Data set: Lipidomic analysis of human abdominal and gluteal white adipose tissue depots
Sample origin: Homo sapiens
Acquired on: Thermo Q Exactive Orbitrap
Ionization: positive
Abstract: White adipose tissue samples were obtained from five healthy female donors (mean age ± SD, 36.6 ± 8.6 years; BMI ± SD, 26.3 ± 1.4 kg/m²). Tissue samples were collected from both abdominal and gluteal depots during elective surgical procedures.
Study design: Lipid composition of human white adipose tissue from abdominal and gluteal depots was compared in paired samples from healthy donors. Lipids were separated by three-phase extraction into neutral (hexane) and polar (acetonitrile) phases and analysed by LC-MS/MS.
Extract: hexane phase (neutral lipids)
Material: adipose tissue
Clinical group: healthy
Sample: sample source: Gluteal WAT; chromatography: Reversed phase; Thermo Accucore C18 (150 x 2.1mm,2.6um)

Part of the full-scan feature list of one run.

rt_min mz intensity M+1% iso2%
0.23 462.3302 3.3e4 - -
0.27 419.2477 3.1e4 - -
0.41 331.3403 2.5e4 - -
0.45 667.4792 3.1e4 - -
0.50 689.4930 3.6e4 - -
0.50 303.9390 3.5e4 - -
0.50 263.1645 2.8e4 - -
0.50 518.4063 2.7e4 - -
0.54 421.2909 3.0e4 - -
0.59 592.3732 2.8e4 - -
0.59 396.3679 2.8e4 - -
0.63 358.1508 3.0e4 - -
0.77 520.3335 9.3e5 - -
0.77 316.2121 6.4e5 - -
0.77 564.3596 5.0e5 - -
0.77 362.9265 3.8e5 - -
0.77 608.3861 3.5e5 - -
0.77 652.4126 1.7e5 - -
0.81 273.1369 8.8e5 - -
0.81 430.2656 3.3e5 - -
0.81 300.8956 1.6e5 - -
0.81 284.1874 1.6e5 - -
0.81 362.2540 7.2e4 - -
0.85 402.2704 1.4e6 - -
0.85 270.1915 1.4e6 - -
0.85 342.2127 1.3e6 13 -
0.85 298.1864 1.1e6 - -
0.85 386.2390 8.8e5 - -
0.85 312.2020 7.8e5 - -
0.85 328.2333 5.5e5 - -
0.85 273.1676 5.3e5 - -
0.85 298.2228 3.0e5 - -
0.85 300.2781 2.5e5 37 -
0.90 268.2122 1.1e6 - -
0.90 252.2173 8.0e5 - -
0.90 299.1105 5.0e5 - -
0.90 255.1574 4.8e5 - -
0.90 309.2275 3.7e5 - -
0.90 277.1285 2.7e5 - -
0.90 293.1963 2.0e5 - -
0.90 269.1376 1.7e5 - -
0.94 291.2534 1.9e5 - -
0.94 330.1912 6.7e4 - -
0.99 262.1289 1.0e6 - -
0.99 729.5200 6.1e5 - -
0.99 474.3069 2.5e5 - -
0.99 860.5954 2.2e5 38 -
0.99 299.1834 2.0e5 - -
0.99 328.2128 1.7e5 - -
0.99 279.0934 1.1e5 - -
0.99 258.1320 1.1e5 - -
0.99 269.1752 1.0e5 - -
0.99 505.8559 9.5e4 - -
0.99 285.2063 8.6e4 - -
0.99 302.1966 7.2e4 - -
0.99 251.1644 7.1e4 - -
0.99 400.1820 6.9e4 - -
0.99 255.9445 6.7e4 - -
0.99 272.2224 4.9e4 - -
1.03 304.3002 1.2e6 22 -
1.03 357.1474 8.2e5 - -
1.03 376.3063 8.1e5 19 -
1.03 371.1631 5.7e5 - -
1.03 326.1965 4.7e5 - -
1.03 375.3222 4.3e5 - -
1.03 319.2847 4.2e5 - -
1.03 343.2959 4.1e5 - -
1.03 354.2281 3.9e5 - -
1.03 371.3273 3.8e5 - -
1.03 468.3904 3.7e5 17 -
1.03 311.1856 3.6e5 - -
1.03 271.1888 2.7e5 - -
1.03 356.2436 2.6e5 - -
1.03 460.2939 2.6e5 - -
1.03 432.2386 2.6e5 - -
1.03 512.4166 2.5e5 33 -
1.03 424.3639 2.5e5 - -
1.03 682.3641 2.5e5 - -
1.03 267.1233 2.4e5 - -
1.03 285.1335 2.2e5 - -
1.03 295.1907 2.2e5 - -
1.03 385.1788 2.0e5 - -
1.03 392.2650 2.0e5 - -
1.03 504.3207 2.0e5 - -
1.03 343.1315 2.0e5 - -
1.03 362.2887 1.9e5 - -
1.03 336.3112 1.9e5 - -
1.03 265.1804 1.9e5 - -
1.03 294.2642 1.9e5 - -
1.03 380.3376 1.9e5 - -
1.03 288.2537 1.7e5 - -
1.03 337.2005 1.6e5 - -
1.03 382.2589 1.5e5 - -
1.03 491.1128 1.5e5 - -
1.03 548.3472 1.5e5 - -
1.03 286.3106 1.4e5 - -
1.03 255.1959 1.4e5 - -
1.03 592.3735 1.4e5 - -
1.03 774.5499 1.3e5 - -
1.03 557.3672 1.2e5 - -
1.03 358.2954 1.2e5 - -
1.03 270.3160 1.1e5 - -
1.03 344.2431 1.1e5 - -
1.03 372.2387 1.0e5 - -
1.03 263.1645 1.0e5 - -
1.03 448.2921 9.6e4 - -
1.03 341.2690 9.2e4 - -
1.03 323.1857 8.9e4 - -
1.03 390.3220 8.7e4 - -
1.03 370.2229 8.7e4 - -
1.03 275.2582 7.9e4 - -
1.03 253.1436 7.7e4 - -
1.03 358.2594 7.5e4 - -
1.03 316.2850 7.2e4 - -
1.03 279.1957 7.2e4 - -
1.03 404.3014 6.6e4 - -
1.03 288.2173 6.3e4 - -
1.03 316.2486 6.2e4 - -
1.08 284.3316 1.1e6 20 -
1.08 330.3370 3.8e5 - -
1.08 318.1916 1.9e5 - -
1.08 298.3473 1.8e5 - -
1.08 332.3315 1.5e5 - -
1.08 429.1221 1.1e5 - -
1.08 558.9058 7.5e4 - -
1.08 300.2538 6.4e4 - -
1.08 653.5562 4.8e4 - -
1.08 254.1392 4.2e4 - -
1.12 297.1698 8.8e4 - -
1.12 283.2269 5.8e4 - -
1.12 297.2063 3.8e4 - -
1.17 298.2018 6.8e5 - -
1.17 310.2018 4.8e5 - -
1.17 326.2329 1.7e5 - -
1.17 250.8043 9.5e4 - -
1.17 376.2704 7.6e4 - -
1.17 342.8084 4.5e4 - -
1.17 280.8383 4.4e4 - -
1.17 286.2017 4.2e4 - -
1.21 342.2280 2.7e5 - -
1.21 293.1750 1.6e5 - -
1.21 284.8500 9.1e4 - -
1.21 370.2592 8.8e4 - -
1.21 368.8228 7.6e4 - -
1.21 314.2330 6.4e4 - -
1.21 713.6130 3.3e4 - -
1.30 283.1909 3.9e5 - -
1.30 290.2695 3.1e5 - -
1.30 300.2173 1.9e5 - -
1.30 325.2013 1.5e5 - -
1.30 342.3004 6.6e4 - -
1.30 336.8521 5.1e4 - -
1.30 326.8234 3.7e4 - -
1.30 654.4955 3.4e4 - -
1.30 337.2741 3.1e4 - -
1.34 323.2222 3.8e5 - -
1.34 356.2437 3.2e5 - -
1.34 299.1759 1.0e5 - -
1.34 404.8396 4.7e4 - -
1.34 762.6258 4.6e4 - -
1.34 586.5416 3.9e4 - -
1.34 863.7888 3.6e4 - -
1.34 313.9034 3.1e4 - -
1.39 348.2384 1.2e6 - -
1.39 309.2064 2.7e5 - -
1.39 316.1547 1.9e5 - -
1.39 384.2749 1.1e5 - -
1.39 268.8648 7.1e4 - -
1.39 352.8375 4.2e4 - -
1.39 353.8423 3.8e4 - -
1.39 440.3182 3.4e4 - -
1.43 837.7744 4.7e4 - -
1.43 462.3305 4.3e4 - -
1.43 834.7554 4.3e4 - -
1.43 369.8274 4.1e4 - -
1.48 337.2374 4.3e5 - -
1.48 336.2536 3.6e5 - -
1.48 281.1751 2.9e5 - -
1.48 686.4965 9.8e4 - -
1.48 311.8689 9.0e4 - -
1.48 361.1992 7.5e4 - -
1.48 259.1696 7.1e4 - -
1.48 340.8640 6.5e4 - -
1.48 286.9489 6.1e4 - -
1.48 327.2166 6.0e4 - -
1.48 319.8799 6.0e4 - -
1.48 708.5783 6.0e4 - -
1.48 385.8127 5.9e4 - -
1.48 270.8618 5.7e4 - -
1.48 752.6047 5.1e4 - -
1.48 819.7274 5.0e4 - -
1.48 262.9263 4.9e4 - -
1.48 306.2429 4.9e4 - -
1.48 470.8532 4.9e4 - -
1.48 794.6859 4.2e4 - -
1.48 297.8980 3.8e4 - -
1.48 363.8308 3.1e4 - -
1.52 337.2011 3.5e5 - -
1.52 339.2168 3.4e5 - -
1.52 362.8662 1.2e5 - -
